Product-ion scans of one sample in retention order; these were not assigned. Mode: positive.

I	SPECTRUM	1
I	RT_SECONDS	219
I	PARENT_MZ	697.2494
m/z          Int.
=========================
177.1152     285
178.1118     291
181.0462     320
204.1209     308
233.0724     274
261.1299     274
289.1796     263
300.9588     354
331.2001     297
374.0556     303
483.1531     337
562.2805     331
565.7286     268
567.2291     365
585.1938     263
608.0692     280
640.5165     360
643.7218     268
678.4097     268
695.2351     268
695.3636     360
697.2477     999
END

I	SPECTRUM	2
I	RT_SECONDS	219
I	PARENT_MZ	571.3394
m/z          Int.
=========================
89.0605      695
111.0800     608
157.0487     738
171.1213     768
186.9815     637
191.1244     594
199.1701     594
232.1442     999
234.1120     652
246.1711     652
297.1103     637
297.8752     594
298.1671     724
317.1316     666
327.0651     594
357.1153     594
401.1953     840
441.0055     695
462.9487     869
474.2760     884
491.1600     622
547.3508     695
END

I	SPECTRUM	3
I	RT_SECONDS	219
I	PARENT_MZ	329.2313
m/z          Int.
=========================
105.0679     60
108.0840     56
143.1012     68
149.0551     56
177.0531     71
194.0777     62
213.0913     60
243.1348     72
255.2020     75
263.0907     59
266.0118     57
277.0956     100
285.0982     71
287.2785     63
297.1992     72
313.1982     60
319.9037     70
320.0709     79
320.1456     63
322.1237     70
327.1627     179
329.2309     999
END

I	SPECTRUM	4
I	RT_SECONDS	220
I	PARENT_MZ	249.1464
m/z          Int.
=========================
95.0870      360
128.9741     80
135.0499     216
135.1031     352
140.1403     352
163.0671     360
169.1729     224
181.9813     320
204.0754     296
210.0711     424
215.0702     264
232.0774     136
232.1259     280
232.8719     272
249.1426     999
END

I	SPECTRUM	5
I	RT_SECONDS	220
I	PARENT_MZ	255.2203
m/z          Int.
=========================
112.1095     276
123.1176     289
124.1185     365
127.1511     255
141.1663     289
153.0959     358
170.1496     289
187.0277     241
191.0419     282
197.1514     227
201.9189     193
203.1247     289
208.0638     303
220.2165     358
221.0822     207
221.1531     365
223.0709     358
234.1301     448
237.1465     234
239.1292     282
245.0992     310
255.2218     999
END

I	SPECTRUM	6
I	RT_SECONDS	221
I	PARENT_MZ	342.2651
m/z          Int.
=========================
85.0290      162
91.9329      158
123.1180     271
130.0855     214
147.0634     166
181.0504     259
181.1291     178
182.0457     158
187.0712     150
220.0424     226
221.0851     178
221.1472     198
227.1261     243
229.0845     210
237.1526     166
266.1481     182
277.1651     178
313.2087     214
325.1685     251
327.2016     198
340.2873     194
342.2654     999
END

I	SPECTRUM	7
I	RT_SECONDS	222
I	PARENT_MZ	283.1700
m/z          Int.
=========================
79.0580      407
107.0495     999
117.0956     354
135.1216     345
147.0841     521
156.1328     300
166.0676     345
173.0912     354
183.1153     380
189.1325     469
197.7915     310
225.0536     354
225.0954     256
227.0511     248
236.1002     495
259.0833     371
261.1073     300
261.2398     354
261.7086     203
263.9010     212
264.0885     186
270.0265     460
END

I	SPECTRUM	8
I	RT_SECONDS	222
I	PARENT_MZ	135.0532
m/z          Int.
=========================
116.0028     161
125.1230     268
135.0532     999
END

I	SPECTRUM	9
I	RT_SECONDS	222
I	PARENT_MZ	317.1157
m/z          Int.
=========================
96.9952      265
107.0487     449
109.0997     240
137.9733     265
145.0972     255
159.0006     418
177.0253     275
182.9970     270
185.0426     316
189.1280     240
191.0475     265
193.1618     245
205.1623     265
210.0741     321
219.0230     408
225.0807     316
229.0667     290
251.1020     326
273.1273     255
293.0516     285
296.0759     260
317.1153     999
END

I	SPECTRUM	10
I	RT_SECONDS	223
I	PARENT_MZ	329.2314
m/z          Int.
=========================
77.0375      214
91.0541      176
100.0769     157
106.0632     203
159.0014     253
189.0022     180
197.9819     161
203.0851     180
211.1103     165
211.1550     218
215.2191     161
228.0203     214
235.9629     157
249.1007     234
283.0536     168
285.2865     180
286.2144     203
295.2346     165
308.1015     168
311.0830     203
327.2238     210
329.2287     999
END

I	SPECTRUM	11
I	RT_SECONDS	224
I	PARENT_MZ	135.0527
m/z          Int.
=========================
95.0521      54
103.9862     54
115.9578     133
117.0763     53
124.1304     46
128.9358     97
129.9767     68
135.0530     999
END

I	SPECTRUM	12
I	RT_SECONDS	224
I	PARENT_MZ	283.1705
m/z          Int.
=========================
97.0285      799
107.0462     932
133.0673     899
174.9567     649
181.0168     549
185.9278     632
189.1307     899
190.0947     716
190.1331     965
209.0836     350
211.0929     566
214.0884     999
219.1790     516
221.1207     632
231.0999     832
239.0616     666
247.2457     699
255.7234     283
263.1070     632
263.1973     782
266.1352     500
281.1394     816
END

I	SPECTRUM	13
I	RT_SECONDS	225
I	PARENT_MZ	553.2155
m/z          Int.
=========================
86.0905      400
135.0540     666
136.0738     416
181.0516     458
184.0748     416
206.0663     433
209.0433     425
241.1542     450
274.0285     425
300.0589     400
323.2206     458
436.2444     483
437.7079     416
441.1511     566
442.1479     541
466.1294     558
470.1443     425
495.9008     416
531.7546     483
546.0208     500
551.2701     441
551.3198     999
END

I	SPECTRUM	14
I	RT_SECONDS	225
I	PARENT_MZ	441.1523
m/z          Int.
=========================
89.0647      305
146.0931     311
157.0886     293
164.1051     389
172.1140     275
173.0834     293
177.0543     257
185.0962     377
199.1140     257
232.1351     269
239.1016     329
261.0399     281
271.1553     269
303.8467     329
382.3014     353
384.1430     341
387.0878     287
419.1469     311
427.1370     329
438.7321     323
439.2364     389
441.1558     999
END

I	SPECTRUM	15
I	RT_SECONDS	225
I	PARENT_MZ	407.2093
m/z          Int.
=========================
136.0759     698
163.0444     729
167.0404     666
199.1196     856
203.0369     809
214.1059     999
215.1344     650
233.1058     666
234.1485     666
252.1295     761
258.1942     840
290.1511     650
297.1822     729
300.1933     872
326.1306     872
364.2579     840
366.7447     952
385.0986     856
385.1377     634
391.1956     682
405.1916     793
405.2477     634
END

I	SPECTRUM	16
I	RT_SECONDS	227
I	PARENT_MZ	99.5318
m/z          Int.
=========================
79.0175      999
82.9385      427
87.0046      324
88.0224      470
88.0373      102
97.0287      333
END

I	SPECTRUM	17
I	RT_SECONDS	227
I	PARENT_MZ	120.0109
m/z          Int.
=========================
119.0885     391
120.0096     999
END

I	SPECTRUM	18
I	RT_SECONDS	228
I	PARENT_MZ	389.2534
m/z          Int.
=========================
95.0520      73
119.0189     85
155.0759     85
181.0541     114
189.0759     114
195.0681     71
213.1017     75
227.1200     123
253.0776     90
294.0838     85
337.1114     128
337.1588     73
342.1879     83
351.1214     73
357.1301     69
361.2084     76
369.1249     94
371.2257     76
373.1777     123
380.6580     78
387.1462     80
389.2500     999
END

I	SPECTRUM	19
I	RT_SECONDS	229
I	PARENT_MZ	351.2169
m/z          Int.
=========================
91.9558      206
129.0554     282
135.0846     364
149.0988     182
175.1144     194
178.0586     217
201.1030     229
211.0985     306
212.9287     188
235.1263     229
239.0338     264
239.7600     317
257.1342     206
268.0788     347
277.9835     182
291.1561     223
312.8884     182
327.1440     247
349.1247     259
349.1557     429
349.1838     217
351.2125     999
END

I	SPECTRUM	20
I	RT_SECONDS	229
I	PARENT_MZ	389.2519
m/z          Int.
=========================
99.0726      74
173.0780     153
177.0939     70
223.0916     80
227.1226     74
236.0910     72
238.0907     85
261.2165     74
287.0728     80
291.3310     74
310.0838     83
312.7794     105
324.9103     74
347.7362     77
354.2643     88
362.8318     89
364.8273     75
370.0961     78
373.1917     78
373.2402     81
387.1501     83
389.2528     999
END

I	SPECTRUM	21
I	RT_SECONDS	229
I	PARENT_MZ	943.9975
m/z          Int.
=========================
285.1284     330
317.1420     360
333.1173     338
395.1389     323
405.0804     368
436.1777     330
449.1451     353
455.7828     451
537.4703     406
563.5825     383
579.1852     346
636.7213     398
696.8923     421
761.2769     360
769.7015     368
849.1212     360
888.8812     338
899.0916     421
923.8356     338
940.8943     683
942.4141     383
943.9916     999
END

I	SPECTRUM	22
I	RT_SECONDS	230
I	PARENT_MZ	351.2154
m/z          Int.
=========================
117.0504     201
136.0827     218
149.0963     166
155.0758     222
187.1092     166
192.0410     171
237.1587     179
253.0808     188
265.1561     179
269.2133     196
273.9329     192
277.2047     188
283.1236     196
295.1865     235
321.1391     175
326.1088     162
333.0992     171
333.2178     188
349.1098     188
349.1998     184
349.2696     192
351.2139     999
END

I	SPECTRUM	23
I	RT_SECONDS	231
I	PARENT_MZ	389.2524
m/z          Int.
=========================
111.0800     110
155.1007     117
172.0096     94
173.1252     112
190.0727     130
192.0769     103
194.2107     94
211.1044     94
228.1253     112
229.0394     121
235.1172     103
237.1435     115
269.0992     105
277.0823     101
297.1273     101
351.1344     115
372.1423     132
372.2727     180
374.2324     128
379.1075     108
387.2840     99
389.2519     999
END

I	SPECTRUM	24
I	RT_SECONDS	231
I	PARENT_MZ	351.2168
m/z          Int.
=========================
77.0549      150
113.0951     209
150.0645     179
155.0412     150
155.1056     161
159.1418     143
187.9781     154
201.1397     139
205.0596     168
227.1800     143
237.0700     168
277.9073     212
298.0983     157
329.8910     227
331.2542     168
333.0957     179
334.0905     165
334.2132     157
349.0988     150
349.1582     274
349.1997     289
351.2155     999
END

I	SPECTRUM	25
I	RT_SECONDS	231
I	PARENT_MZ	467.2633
m/z          Int.
=========================
90.0717      396
143.1107     441
177.9977     468
191.1051     450
199.1336     558
227.0631     360
253.1346     441
279.8236     369
303.1363     441
333.1719     441
341.2064     432
347.7363     441
351.1801     378
363.2147     504
365.1964     450
381.9786     387
433.0557     594
433.2337     378
461.9007     405
465.2436     828
465.3094     495
467.2595     999
END

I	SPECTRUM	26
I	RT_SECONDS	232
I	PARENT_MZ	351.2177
m/z          Int.
=========================
141.0883     64
142.0751     92
154.9297     86
171.0223     73
177.9577     96
201.1283     99
211.1302     116
231.1299     71
252.1639     90
264.0753     116
266.0927     84
267.0084     64
270.8669     66
291.1544     94
292.1768     101
305.1026     135
305.1478     120
309.1702     84
327.1259     107
349.1542     131
349.1998     64
351.2142     999
END

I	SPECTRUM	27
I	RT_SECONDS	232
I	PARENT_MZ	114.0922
m/z          Int.
=========================
86.0591      201
114.0916     999
END

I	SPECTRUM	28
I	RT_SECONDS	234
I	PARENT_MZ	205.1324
m/z          Int.
=========================
102.0462     35
117.1085     107
122.0693     111
130.0832     96
132.0825     68
134.9389     68
152.0591     135
161.0971     98
164.9749     140
165.0949     39
172.0251     55
173.0544     96
175.0959     92
178.1220     162
179.9185     66
182.0805     63
193.0997     254
196.1278     87
205.1301     999
END

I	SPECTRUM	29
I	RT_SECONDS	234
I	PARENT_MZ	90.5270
m/z          Int.
=========================
79.0151      999
79.4085      194
88.0222      833
90.5241      509
END

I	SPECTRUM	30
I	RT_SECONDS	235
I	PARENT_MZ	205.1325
m/z          Int.
=========================
93.0327      78
109.0995     48
139.0147     191
145.0036     121
149.0307     121
156.0184     102
157.0885     110
163.0112     145
172.0303     129
173.9084     64
177.0568     118
178.1223     129
180.9899     78
181.0560     113
184.0395     169
186.9531     180
187.1337     97
194.0859     121
195.0704     126
196.0944     110
196.1194     161
205.1316     999
END

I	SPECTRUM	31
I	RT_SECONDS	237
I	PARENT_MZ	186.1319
m/z          Int.
=========================
77.0025      319
84.9593      289
103.0573     283
111.0422     319
123.1132     223
143.0916     78
145.1162     241
146.0569     295
163.1154     999
163.1408     289
163.9445     180
166.0906     325
172.0591     150
181.1263     241
183.1234     367
186.1336     427
END

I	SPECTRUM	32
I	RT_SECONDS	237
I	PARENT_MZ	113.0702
m/z          Int.
=========================
86.0581      999
113.0739     641
END

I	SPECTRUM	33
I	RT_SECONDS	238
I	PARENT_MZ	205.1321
m/z          Int.
=========================
86.0610      162
87.0899      130
91.0559      114
137.0729     122
164.9903     87
169.9162     92
172.0905     119
175.0908     141
178.1197     103
179.1165     111
184.0585     160
186.0606     141
186.1149     92
186.9570     108
187.1419     103
187.1746     135
193.1009     89
193.1202     65
195.0780     133
196.1267     154
205.1311     999
END

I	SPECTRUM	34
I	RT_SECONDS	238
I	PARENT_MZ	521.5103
m/z          Int.
=========================
89.0628      576
163.0697     500
169.0824     532
190.1029     467
197.1403     521
205.0141     521
211.0784     674
241.0800     500
255.0717     478
255.1797     511
282.1440     456
285.0882     532
292.1212     511
335.1861     543
397.4869     597
406.0899     521
452.5151     511
473.1460     489
482.2921     478
507.9938     467
517.5052     478
519.2817     999
END

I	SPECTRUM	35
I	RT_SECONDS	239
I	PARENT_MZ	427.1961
m/z          Int.
=========================
155.1055     254
166.0854     190
193.0538     243
209.0834     160
210.1488     163
225.1072     213
247.1673     175
253.1313     186
273.1137     190
281.1425     167
315.1694     232
322.1169     220
341.0813     190
359.1700     171
370.1067     498
378.9911     224
402.1475     171
407.2367     194
421.4529     182
425.2223     433
425.2275     327
427.1927     999
END

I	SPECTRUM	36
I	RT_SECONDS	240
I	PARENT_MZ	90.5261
m/z          Int.
=========================
79.0191      150
88.0216      999
88.5305      451
90.5252      398
END

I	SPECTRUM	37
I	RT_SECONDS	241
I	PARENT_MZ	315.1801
m/z          Int.
=========================
105.0333     280
115.0621     242
135.0523     293
149.0672     280
162.0807     337
167.1021     235
177.9499     280
187.0603     337
198.1822     617
199.1813     274
202.1112     235
215.0585     216
235.1507     299
243.1286     235
260.1440     267
272.2600     229
275.0863     325
278.1626     401
297.1375     286
312.0834     223
313.1665     280
315.1779     999
END

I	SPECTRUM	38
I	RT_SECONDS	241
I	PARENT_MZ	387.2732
m/z          Int.
=========================
95.0850      362
136.0781     451
178.1277     346
179.1272     395
182.1531     516
190.1111     322
198.0937     322
235.0745     427
237.0730     346
241.1510     443
246.0743     379
271.9549     387
279.0623     362
284.2492     362
291.1071     379
323.0882     370
329.2410     346
339.9291     354
344.0521     379
385.1531     387
385.2663     346
387.2719     999
END

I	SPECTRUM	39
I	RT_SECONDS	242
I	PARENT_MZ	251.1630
m/z          Int.
=========================
90.1076      199
140.0602     168
141.1663     180
167.0686     117
184.0234     160
196.1669     98
205.0397     98
205.0909     117
205.1650     164
217.1314     183
218.0203     148
232.0744     113
232.2198     199
232.9175     117
233.1482     101
235.1019     113
235.1843     211
243.0821     180
247.0799     183
251.1633     999
END

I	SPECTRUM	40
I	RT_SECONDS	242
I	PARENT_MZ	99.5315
m/z          Int.
=========================
79.0157      155
88.0236      999
97.0285      181
END

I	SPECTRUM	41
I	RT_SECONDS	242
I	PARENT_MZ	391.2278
m/z          Int.
=========================
102.0946     403
125.0963     447
153.0887     526
177.0862     482
203.1221     377
207.0469     394
207.1013     377
217.1668     552
225.1912     456
227.0904     394
227.1173     421
231.1102     447
243.1010     447
279.0925     394
281.0730     438
283.1522     412
334.1059     456
335.1683     421
339.2295     570
355.2070     430
370.8738     447
373.2284     999
END

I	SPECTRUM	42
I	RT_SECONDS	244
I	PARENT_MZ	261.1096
m/z          Int.
=========================
123.0383     191
133.0972     291
151.0872     196
203.0484     161
217.0935     110
237.0763     181
245.1146     246
251.1106     236
261.1118     999
END

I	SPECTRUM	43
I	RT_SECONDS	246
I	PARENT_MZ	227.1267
m/z          Int.
=========================
87.1085      46
114.9257     300
123.0758     254
152.1304     577
163.0190     446
186.0147     353
186.9587     292
192.1460     223
205.0512     154
211.1739     300
227.1230     999
END

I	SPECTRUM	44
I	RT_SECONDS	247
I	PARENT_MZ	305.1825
m/z          Int.
=========================
147.1335     784
148.0541     400
156.0882     707
165.0083     630
184.0155     999
195.0961     599
217.1404     507
229.0757     507
244.1626     738
245.1498     799
246.1554     815
247.2115     661
263.1264     507
263.9110     446
291.1718     661
302.9426     522
303.0777     522
303.1435     461
END

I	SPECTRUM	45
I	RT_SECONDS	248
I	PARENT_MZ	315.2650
m/z          Int.
=========================
111.0821     149
118.0878     199
119.0841     175
122.0892     186
123.1110     125
131.0469     122
145.0972     142
147.1286     165
155.1404     138
190.1633     159
205.1281     149
212.1992     999
213.1983     152
214.1263     192
247.0926     159
248.1222     172
274.1866     152
278.9163     203
280.1133     128
291.0733     128
296.1409     159
315.2667     192
END

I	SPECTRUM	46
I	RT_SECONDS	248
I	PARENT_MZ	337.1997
m/z          Int.
=========================
129.0872     292
140.1074     275
161.0544     286
201.0777     321
205.0597     263
231.0516     304
246.9238     280
247.0269     263
247.0832     257
260.1346     240
262.2206     234
263.0973     228
271.0735     380
286.1471     292
292.8881     327
294.9237     222
308.1224     251
314.1035     251
322.2345     275
331.2291     216
335.1244     245
337.1985     999
END

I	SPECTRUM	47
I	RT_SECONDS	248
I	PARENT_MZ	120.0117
m/z          Int.
=========================
75.0482      349
101.9479     396
103.9903     119
117.0354     452
120.0104     999
END

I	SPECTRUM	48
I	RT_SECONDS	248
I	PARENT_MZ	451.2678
m/z          Int.
=========================
97.0324      433
153.0542     477
167.1036     477
173.1331     433
217.1256     477
227.1232     424
234.1181     557
239.1385     424
249.1037     416
251.1310     416
267.1193     557
308.1573     407
335.1854     433
370.2151     433
388.0785     495
391.2074     416
443.8334     477
448.2992     424
449.2274     831
449.2399     778
449.2582     752
451.2721     999
END

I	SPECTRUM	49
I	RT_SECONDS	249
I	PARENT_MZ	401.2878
m/z          Int.
=========================
109.1017     69
123.0492     92
146.1483     98
167.0712     123
167.1047     65
171.1057     67
174.0660     80
187.0522     77
197.0761     78
198.8586     96
202.9207     64
209.1037     72
213.0246     67
227.1248     93
248.2036     72
276.1066     65
312.0764     62
327.1801     68
337.2174     68
362.9646     67
399.2375     67
401.2872     999
END

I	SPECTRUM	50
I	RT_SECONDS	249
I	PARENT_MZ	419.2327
m/z          Int.
=========================
97.1127      338
111.0863     496
121.9640     362
147.0731     378
191.0694     378
196.0722     346
201.1172     779
208.0553     393
212.9259     433
213.1095     370
231.1171     999
235.1294     417
245.1395     661
245.1735     519
344.1924     409
355.1860     401
375.1718     362
398.0344     354
401.2177     535
407.0003     417
416.7520     385
417.2577     629
END

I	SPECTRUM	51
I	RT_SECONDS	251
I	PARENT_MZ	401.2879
m/z          Int.
=========================
107.0877     107
125.0896     109
162.0529     111
165.0721     126
170.0900     107
175.2014     94
177.1576     124
183.0858     117
216.1333     96
230.9579     115
235.7857     140
285.1353     103
293.2150     103
338.1532     109
358.1309     96
362.1619     124
364.1821     96
367.2413     113
371.3755     92
378.2021     101
382.2664     103
401.2886     999
END

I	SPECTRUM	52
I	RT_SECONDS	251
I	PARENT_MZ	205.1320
m/z          Int.
=========================
87.0435      380
165.0670     262
169.1213     309
178.1172     396
192.7805     95
205.1306     999
END

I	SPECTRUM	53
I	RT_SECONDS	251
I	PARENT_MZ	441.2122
m/z          Int.
=========================
94.0118      89
120.0867     92
123.0770     77
137.0939     73
145.0493     82
167.1047     92
168.9894     77
192.1431     78
200.0187     111
211.0904     122
235.0685     78
245.1549     89
257.1886     108
291.1887     73
299.1639     77
369.7484     94
375.1951     90
397.2413     77
418.3005     92
426.2045     106
432.2244     75
441.2089     999
END

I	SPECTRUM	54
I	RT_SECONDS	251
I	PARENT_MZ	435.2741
m/z          Int.
=========================
104.1079     250
137.0241     275
147.1358     326
184.0937     235
191.1327     235
193.0927     235
195.1043     255
209.0175     245
209.0808     275
231.1332     321
235.0960     245
237.1895     265
238.9787     255
247.1363     255
319.1534     260
337.1591     301
339.0864     265
362.9231     290
387.8552     240
418.2802     265
433.2547     530
435.2731     999
END

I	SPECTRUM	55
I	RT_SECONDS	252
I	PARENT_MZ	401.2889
m/z          Int.
=========================
97.1010      95
107.0815     93
133.0283     85
135.0870     93
157.0872     89
171.1213     79
197.0398     117
199.0578     77
233.0997     91
241.0831     81
245.1486     103
268.1506     89
289.1424     111
290.1273     77
297.1273     113
323.2098     103
345.1894     87
354.1971     121
369.8439     77
376.1934     83
399.3131     85
401.2871     999
END

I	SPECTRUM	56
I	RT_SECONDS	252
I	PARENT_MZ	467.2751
m/z          Int.
=========================
161.1326     657
181.1319     657
184.0667     642
189.9905     828
236.1217     856
239.0432     757
245.1393     642
265.1331     771
267.1647     942
297.1616     999
307.0620     757
390.7039     642
409.1941     657
424.7275     699
451.2680     657
455.2440     828
455.4307     856
459.2587     742
465.1609     642
465.2354     714
465.2765     685
467.2711     714
END

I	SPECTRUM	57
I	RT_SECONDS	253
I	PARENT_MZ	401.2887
m/z          Int.
=========================
111.0821     155
129.0916     122
145.0827     153
162.0351     117
175.0829     112
175.1434     99
177.0860     122
189.1197     102
217.1396     125
228.1673     122
232.1350     171
270.2422     117
288.0341     112
317.1740     107
339.1119     110
345.1561     105
356.0148     158
373.0905     115
384.1662     148
384.1974     110
399.1421     110
401.2868     999
END

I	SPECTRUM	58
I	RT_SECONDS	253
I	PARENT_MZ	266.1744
m/z          Int.
=========================
131.9637     999
172.0383     643
175.0040     593
180.9418     254
207.1068     660
214.2251     864
221.1206     830
227.0931     712
242.0939     457
245.2015     610
247.1268     728
END

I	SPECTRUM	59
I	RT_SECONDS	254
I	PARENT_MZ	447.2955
m/z          Int.
=========================
139.0734     221
179.1059     267
194.0860     227
219.1730     255
223.0887     255
226.0812     272
245.0240     295
261.1234     369
269.9023     238
277.0359     244
291.1716     216
295.0943     216
301.0276     238
345.1967     233
359.9358     250
363.1768     227
397.2530     312
429.2645     307
430.9722     221
439.2487     295
445.2545     539
447.2937     999
END

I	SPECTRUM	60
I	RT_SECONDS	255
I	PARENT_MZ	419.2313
m/z          Int.
=========================
93.0653      490
111.0988     519
155.0957     396
159.0389     877
181.1024     443
197.1124     471
205.8008     396
209.0835     424
213.1094     999
241.1603     434
277.1287     405
283.0969     500
286.0628     509
297.0587     396
302.1433     500
305.1782     443
357.1414     424
361.6585     377
401.0955     396
401.2228     877
417.2255     631
417.2544     424
END

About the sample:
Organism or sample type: Homo sapiens
Instrument: maXis
Sample: clinical group: healthy; method: C18 reverse phase, ESI positive, maXis; material: hand skin swab; extract: ethanol-water (1:1)
Project: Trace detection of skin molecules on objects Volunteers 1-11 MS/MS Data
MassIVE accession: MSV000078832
